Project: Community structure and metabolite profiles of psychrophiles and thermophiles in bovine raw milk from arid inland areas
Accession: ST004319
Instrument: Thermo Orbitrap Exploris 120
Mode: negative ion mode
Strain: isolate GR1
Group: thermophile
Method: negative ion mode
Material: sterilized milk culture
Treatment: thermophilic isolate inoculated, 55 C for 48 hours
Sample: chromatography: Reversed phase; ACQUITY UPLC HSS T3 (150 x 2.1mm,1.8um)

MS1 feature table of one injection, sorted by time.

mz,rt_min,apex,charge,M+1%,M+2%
117.929,2.14,1.2e5,-,-,-
195.913,2.15,1.3e4,-,-,-
101.025,2.15,1.0e5,-,-,-
130.984,2.17,3.3e4,-,-,-
114.934,2.19,5.3e4,-,-,-
158.979,2.19,2.3e5,-,-,-
101.025,2.20,9.3e4,-,-,-
402.917,2.21,3.0e4,-,-,-
101.025,2.22,9.4e4,-,-,-
159.979,2.23,3.0e4,-,-,-
101.025,2.27,9.5e4,-,-,-
117.929,2.32,1.1e5,-,-,-
290.934,2.32,1.9e4,-,-,-
272.960,2.35,3.6e4,-,-,-
117.929,2.39,1.1e5,-,-,-
160.977,2.41,3.7e4,-,-,-
111.020,2.50,5.6e4,-,-,-
194.897,2.52,2.4e4,-,-,-
444.980,2.52,2.0e4,-,-,-
195.915,2.52,1.3e4,-,-,-
101.025,2.52,9.6e4,-,-,-
117.929,2.53,1.0e5,-,-,-
117.020,2.54,3.2e4,-,-,-
101.025,2.55,9.6e4,-,-,-
351.870,2.56,1.4e4,1,36,-
114.934,2.58,5.3e4,-,-,-
140.986,2.58,1.6e4,-,-,-
117.929,2.61,1.0e5,-,-,-
101.025,2.63,9.6e4,-,-,-
112.986,2.66,5.5e4,-,-,-
101.025,2.68,9.6e4,-,-,-
111.020,2.68,5.4e4,-,-,-
112.986,2.69,5.6e4,-,-,-
173.056,2.69,1.5e4,-,-,-
117.929,2.70,1.0e5,-,-,-
143.916,2.75,1.3e5,-,-,-
289.939,2.77,2.3e4,-,-,-
194.925,2.80,1.5e4,-,-,-
117.929,2.83,9.8e4,-,-,-
288.937,2.85,1.2e5,-,-,-
101.025,2.85,9.0e4,-,-,-
195.914,2.86,1.3e4,-,-,-
112.986,2.88,6.3e4,-,-,-
114.934,2.91,4.4e4,-,-,-
101.025,2.94,9.2e4,-,-,-
146.962,2.94,7.3e4,-,-,-
117.929,2.98,8.7e4,-,-,-
114.934,2.98,4.2e4,-,-,-
372.902,3.00,2.5e4,-,-,-
195.915,3.00,1.3e4,-,-,-
140.986,3.01,1.3e4,-,-,-
128.036,3.03,3.6e4,-,-,-
178.949,3.03,1.9e4,-,-,-
112.986,3.05,6.1e4,-,-,-
112.986,3.06,5.2e4,-,-,-
418.895,3.08,5.0e4,1,22,-
574.939,3.10,1.2e4,-,-,-
101.025,3.11,9.3e4,-,-,-
460.957,3.12,2.2e4,-,-,-
102.934,3.13,1.9e4,-,-,-
438.864,3.13,1.3e4,-,-,-
436.868,3.14,1.9e4,-,-,-
128.036,3.15,4.3e4,-,-,-
434.873,3.15,3.2e4,-,-,-
116.072,3.19,3.1e4,-,-,-
112.987,3.23,4.7e4,-,-,-
182.046,3.26,1.2e5,-,-,-
301.000,3.26,3.1e4,1,21,-
304.915,3.27,1.2e5,-,-,-
452.846,3.27,2.0e4,-,-,-
101.025,3.30,8.5e4,-,-,-
117.929,3.31,9.2e4,-,-,-
176.961,3.31,1.2e4,-,-,-
100.934,3.32,2.4e4,-,-,-
240.044,3.32,1.6e4,-,-,-
175.960,3.33,2.7e4,-,-,-
213.964,3.37,4.7e4,-,-,-
308.907,3.41,1.3e4,-,-,-
117.929,3.42,9.1e4,-,-,-
101.025,3.43,8.9e4,-,-,-
173.050,3.43,2.2e4,-,-,-
117.929,3.46,1.0e5,-,-,-
146.924,3.46,3.2e4,-,-,-
209.082,3.47,1.4e4,-,-,-
134.895,3.49,9.4e4,-,-,-
101.025,3.49,8.7e4,-,-,-
324.883,3.49,1.7e4,-,-,-
194.897,3.49,1.7e4,-,-,-
225.114,3.50,1.2e4,-,-,-
322.888,3.54,4.4e4,-,-,-
227.129,3.54,2.6e4,1,17,-
183.103,3.56,1.7e4,-,-,-
112.986,3.57,5.2e4,-,-,-
117.929,3.59,9.7e4,-,-,-
112.986,3.59,6.3e4,-,-,-
101.025,3.60,8.6e4,-,-,-
276.920,3.60,1.8e4,-,-,-
194.925,3.61,1.4e4,-,-,-
114.934,3.61,4.7e4,-,-,-
117.929,3.65,1.0e5,-,-,-
101.025,3.66,9.4e4,-,-,-
257.046,3.66,2.7e4,-,-,-
273.171,3.66,1.8e4,-,-,-
117.929,3.68,1.1e5,-,-,-
244.998,3.69,1.3e4,-,-,-
230.997,3.69,3.2e4,-,-,-
148.919,3.70,1.6e4,-,-,-
114.934,3.70,4.6e4,-,-,-
421.138,3.73,2.1e4,1,25,-
192.929,3.75,2.9e4,-,-,-
117.929,3.75,1.1e5,-,-,-
343.213,3.77,2.2e4,-,-,-
207.013,3.77,1.5e4,-,-,-
194.897,3.78,1.8e4,-,-,-
117.929,3.79,1.2e5,-,-,-
101.025,3.79,8.9e4,-,-,-
273.171,3.79,1.2e4,-,-,-
213.016,3.79,2.3e4,-,-,-
194.925,3.82,1.6e4,-,-,-
194.989,3.83,1.3e4,-,-,-
101.025,3.84,8.8e4,-,-,-
173.050,3.84,2.3e4,-,-,-
121.030,3.85,9.5e4,1,9,-
114.935,3.85,5.4e4,-,-,-
361.151,3.85,1.8e4,-,-,-
117.929,3.86,1.3e5,-,-,-
355.111,3.86,1.7e4,-,-,-
183.005,3.86,3.5e4,-,-,-
276.067,3.86,1.4e4,-,-,-
102.934,3.87,2.3e4,-,-,-
230.027,3.87,2.1e4,-,-,-
103.040,3.87,1.8e4,-,-,-
228.030,3.88,5.9e4,-,-,-
213.026,3.88,3.2e4,-,-,-
291.026,3.88,1.9e4,-,-,-
639.159,3.88,1.6e4,-,-,-
117.929,3.88,1.2e5,-,-,-
345.966,3.88,1.4e4,-,-,-
306.910,3.88,1.3e4,-,-,-
319.134,3.89,1.8e4,-,-,-
182.010,3.89,3.7e4,-,-,-
669.170,3.89,2.1e4,-,-,-
199.134,3.89,1.9e4,-,-,-
275.054,3.90,1.7e4,-,-,-
166.051,3.90,2.1e4,-,-,-
301.203,3.91,1.3e5,1,17,-
450.996,3.91,3.6e4,-,-,-
341.074,3.92,4.5e4,1,13,-
211.099,3.92,2.7e4,-,-,-
195.915,3.92,1.2e4,-,-,-
117.929,3.93,1.4e5,-,-,-
221.082,3.93,3.6e4,-,-,-
311.198,3.94,3.4e4,1,18,-
228.161,3.95,2.3e4,-,-,-
169.087,3.95,1.3e4,-,-,-
237.077,3.95,3.1e4,-,-,-
194.897,3.95,2.0e4,-,-,-
470.137,3.95,1.8e4,-,-,-
143.916,3.96,1.7e5,-,-,-
117.929,3.96,1.4e5,-,-,-
134.895,3.96,1.7e5,-,-,-
223.098,3.96,1.4e4,-,-,-
485.183,3.97,1.4e4,-,-,-
455.150,3.98,6.5e4,1,32,-
418.221,3.98,1.9e4,-,-,-
243.161,3.99,2.1e4,1,21,-
357.240,4.00,1.4e5,1,24,-
457.166,4.00,2.7e4,1,44,-
302.206,4.00,1.6e4,-,-,-
273.171,4.00,1.5e4,-,-,-
241.145,4.02,2.0e4,-,-,-
117.929,4.02,1.4e5,-,-,-
330.999,4.03,4.1e4,-,-,-
383.031,4.04,2.7e4,-,-,-
117.929,4.04,1.5e5,-,-,-
194.911,4.05,5.5e4,-,-,-
173.050,4.05,2.7e4,-,-,-
173.056,4.05,1.4e4,-,-,-
123.902,4.06,6.7e4,-,-,-
303.004,4.06,2.2e4,-,-,-
299.187,4.06,1.4e4,-,-,-
179.998,4.06,4.4e4,-,-,-
263.947,4.06,2.5e4,-,-,-
143.902,4.07,2.1e4,-,-,-
227.129,4.07,2.7e4,-,-,-
338.796,4.07,1.7e4,-,-,-
394.868,4.07,1.4e4,-,-,-
144.916,4.08,2.3e4,-,-,-
491.287,4.09,6.0e4,1,26,-
271.156,4.09,1.3e4,-,-,-
173.055,4.10,1.3e4,-,-,-
197.021,4.10,2.1e4,-,-,-
257.140,4.10,1.6e4,-,-,-
213.150,4.11,2.0e4,-,-,-
135.045,4.11,2.5e4,-,-,-
253.145,4.11,2.3e4,-,-,-
239.130,4.11,1.9e4,-,-,-
390.875,4.12,1.7e4,-,-,-
215.129,4.12,1.3e4,-,-,-
401.089,4.13,2.9e4,-,-,-
196.025,4.13,2.6e4,-,-,-
395.072,4.13,1.9e4,-,-,-
512.968,4.14,1.2e4,-,-,-
271.121,4.14,5.8e4,1,17,-
135.895,4.14,3.4e4,-,-,-
189.077,4.14,1.5e4,-,-,-
276.932,4.14,1.3e4,-,-,-
447.188,4.15,6.2e4,1,21,-
415.144,4.15,2.1e4,1,40,-
378.214,4.15,1.6e4,-,-,-
241.055,4.15,1.9e4,-,-,-
643.190,4.16,1.4e4,-,-,-
303.218,4.16,1.2e4,-,-,-
117.929,4.17,1.8e5,-,-,-
123.902,4.17,8.0e4,-,-,-
193.911,4.17,1.2e4,-,-,-
414.214,4.18,1.6e4,-,-,-
272.105,4.18,1.3e4,-,-,-
129.056,4.19,1.2e5,-,-,-
318.888,4.19,1.5e4,-,-,-
173.056,4.19,1.4e4,-,-,-
269.140,4.19,1.2e4,-,-,-
244.986,4.19,1.6e5,1,6,-
180.990,4.19,6.2e4,-,-,-
268.069,4.20,1.8e4,-,-,-
174.056,4.20,2.5e4,-,-,-
327.219,4.22,1.4e5,1,21,-
145.015,4.22,1.5e4,-,-,-
236.079,4.22,3.3e4,-,-,-
243.161,4.22,2.5e4,-,-,-
188.112,4.22,2.1e4,-,-,-
117.929,4.23,1.9e5,-,-,-
239.129,4.23,1.3e5,1,23,-
101.025,4.23,9.9e4,-,-,-
345.229,4.23,2.4e4,-,-,-
342.102,4.23,2.0e4,-,-,-
365.034,4.24,4.7e4,1,14,-
195.139,4.24,4.4e4,-,-,-
193.100,4.24,3.7e4,-,-,-
240.995,4.24,1.5e4,-,-,-
100.934,4.25,9.8e4,-,-,-
469.188,4.25,3.9e4,1,35,-
237.114,4.25,3.3e4,-,-,-
316.909,4.25,1.6e4,-,-,-
348.012,4.25,1.2e4,-,-,-
301.203,4.25,2.7e4,-,-,-
102.934,4.25,2.4e4,-,-,-
318.905,4.25,1.7e4,-,-,-
194.924,4.25,1.5e4,-,-,-
199.098,4.26,1.4e4,-,-,-
257.176,4.27,2.3e4,-,-,-
343.140,4.27,1.7e4,-,-,-
224.057,4.27,1.3e4,-,-,-
114.935,4.27,8.7e4,-,-,-
209.155,4.27,2.0e4,-,-,-
111.009,4.27,1.6e4,-,-,-
290.895,4.27,1.5e4,-,-,-
221.082,4.28,3.5e4,-,-,-
236.097,4.29,9.1e4,1,14,-
339.229,4.29,1.5e5,1,20,-
439.155,4.29,2.6e4,1,33,-
230.987,4.30,4.5e4,-,-,-
193.091,4.30,1.2e4,-,-,-
294.983,4.31,3.4e4,-,-,-
255.161,4.31,2.2e4,-,-,-
313.203,4.31,2.1e4,-,-,-
253.145,4.31,4.3e4,1,20,-
127.015,4.31,3.2e4,-,-,-
193.087,4.31,1.3e4,-,-,-
341.245,4.32,3.1e4,1,29,-
156.067,4.32,1.3e4,-,-,-
282.078,4.32,1.3e4,-,-,-
173.056,4.33,1.3e4,-,-,-
124.041,4.35,4.3e4,-,-,-
131.035,4.36,3.4e4,-,-,-
298.248,4.36,1.3e4,-,-,-
459.084,4.36,6.3e4,-,-,-
291.928,4.36,4.6e4,-,-,-
315.218,4.36,4.4e4,-,-,-
325.203,4.36,4.0e4,-,-,-
143.902,4.36,2.3e4,-,-,-
533.135,4.36,1.6e4,-,-,-
406.979,4.36,1.5e4,-,-,-
187.134,4.36,1.5e4,-,-,-
141.020,4.36,1.4e4,-,-,-
254.045,4.36,1.3e4,-,-,-
543.145,4.37,1.6e4,-,-,-
531.123,4.37,1.5e4,-,-,-
412.157,4.37,1.4e4,-,-,-
469.153,4.37,1.4e4,-,-,-
424.989,4.37,1.2e4,-,-,-
392.230,4.37,2.1e5,1,23,-
350.041,4.37,1.5e5,1,17,8
397.222,4.37,8.8e4,1,22,-
461.098,4.37,7.1e4,1,28,9
617.287,4.37,6.7e4,1,37,18
533.225,4.37,6.1e4,1,27,-
659.476,4.37,4.4e4,1,37,-
413.186,4.37,3.3e4,-,-,-
681.456,4.37,2.7e4,-,-,-
464.948,4.37,2.7e4,1,32,-
427.165,4.37,2.6e4,-,-,-
455.156,4.37,2.5e4,-,-,-
482.959,4.37,2.4e4,-,-,-
447.170,4.37,1.9e4,-,-,-
387.192,4.37,1.9e4,-,-,-
527.181,4.37,1.8e4,-,-,-
398.211,4.37,1.8e4,-,-,-
143.108,4.37,1.7e4,-,-,-
229.145,4.37,1.6e4,-,-,-
359.099,4.37,1.6e4,-,-,-
312.096,4.37,1.5e4,-,-,-
456.146,4.37,1.5e4,-,-,-
327.182,4.37,1.4e4,-,-,-
465.195,4.37,1.3e4,-,-,-
743.428,4.37,1.2e4,-,-,-
449.164,4.37,1.2e4,-,-,-
459.192,4.38,9.2e4,1,19,-
404.981,4.38,7.5e4,-,-,-
397.207,4.38,3.2e4,-,-,-
503.287,4.38,2.5e4,-,-,-
503.200,4.38,2.3e4,-,-,-
433.208,4.38,2.0e4,-,-,-
327.016,4.38,1.7e4,-,-,-
443.214,4.38,1.7e4,-,-,-
355.229,4.38,1.5e4,-,-,-
185.119,4.38,1.4e4,-,-,-
615.235,4.38,1.3e4,-,-,-
382.989,4.38,1.3e4,-,-,-
400.999,4.38,2.2e4,-,-,-
464.302,4.38,1.3e4,-,-,-
194.925,4.38,1.3e4,-,-,-
185.082,4.39,9.6e4,1,8,-
403.071,4.39,4.7e4,1,26,-
115.040,4.39,2.2e4,-,-,-
255.881,4.39,1.6e4,-,-,-
303.146,4.39,1.4e5,1,18,-
101.025,4.39,1.2e5,-,-,-
377.067,4.39,5.5e4,1,19,-
157.087,4.39,1.7e4,-,-,-
201.077,4.39,1.3e4,-,-,-
285.208,4.40,2.2e5,1,17,2
294.983,4.40,3.3e4,-,-,-
351.218,4.40,2.3e4,-,-,-
173.050,4.41,1.8e4,-,-,-
194.925,4.42,1.3e4,-,-,-
180.032,4.42,1.9e4,-,-,-
227.166,4.42,1.4e4,-,-,-
514.286,4.43,2.0e4,1,39,-
211.047,4.43,1.6e4,-,-,-
453.193,4.44,2.9e4,-,-,-
277.145,4.44,1.3e4,-,-,-
355.020,4.45,2.1e4,-,-,-
583.362,4.45,4.0e4,1,35,-
451.177,4.45,1.9e4,-,-,-
338.984,4.45,1.2e4,-,-,-
101.025,4.46,1.1e5,-,-,-
257.140,4.46,1.5e4,-,-,-
215.166,4.46,1.6e4,-,-,-
213.114,4.46,1.6e4,-,-,-
344.219,4.46,1.4e4,-,-,-
201.150,4.46,1.4e4,-,-,-
117.929,4.47,1.7e5,-,-,-
144.046,4.47,6.8e4,-,-,-
345.084,4.47,2.5e4,-,-,-
225.150,4.47,2.2e4,-,-,-
102.957,4.47,1.3e4,-,-,-
223.029,4.48,3.2e4,-,-,-
194.915,4.48,2.4e4,-,-,-
405.981,4.48,1.9e4,-,-,-
295.156,4.48,1.6e4,-,-,-
233.155,4.48,1.2e4,-,-,-
111.020,4.48,6.5e4,-,-,-
252.074,4.48,3.8e4,-,-,-
331.250,4.48,3.3e4,-,-,-
236.079,4.48,1.7e4,-,-,-
194.925,4.48,1.5e4,-,-,-
221.082,4.48,1.5e4,-,-,-
288.044,4.49,6.7e4,-,-,-
154.947,4.49,3.0e4,-,-,-
289.041,4.49,4.5e4,-,-,-
417.003,4.49,2.1e4,-,-,-
236.980,4.50,4.4e4,-,-,-
211.134,4.50,3.6e4,-,-,-
173.958,4.50,1.2e4,-,-,-
257.176,4.50,1.2e4,-,-,-
213.056,4.50,3.5e4,-,-,-
128.036,4.51,4.8e4,-,-,-
388.968,4.51,3.8e4,-,-,-
219.984,4.51,1.6e4,-,-,-
238.073,4.51,1.2e4,-,-,-
335.047,4.51,5.2e4,-,-,-
455.209,4.51,4.1e4,1,27,-
324.883,4.51,1.3e4,-,-,-
539.149,4.52,1.8e4,-,-,-
344.980,4.52,3.9e4,-,-,-
193.051,4.52,1.6e4,-,-,-
523.097,4.53,6.3e4,1,21,-
453.193,4.53,3.4e4,1,32,-
280.984,4.53,2.8e4,-,-,-
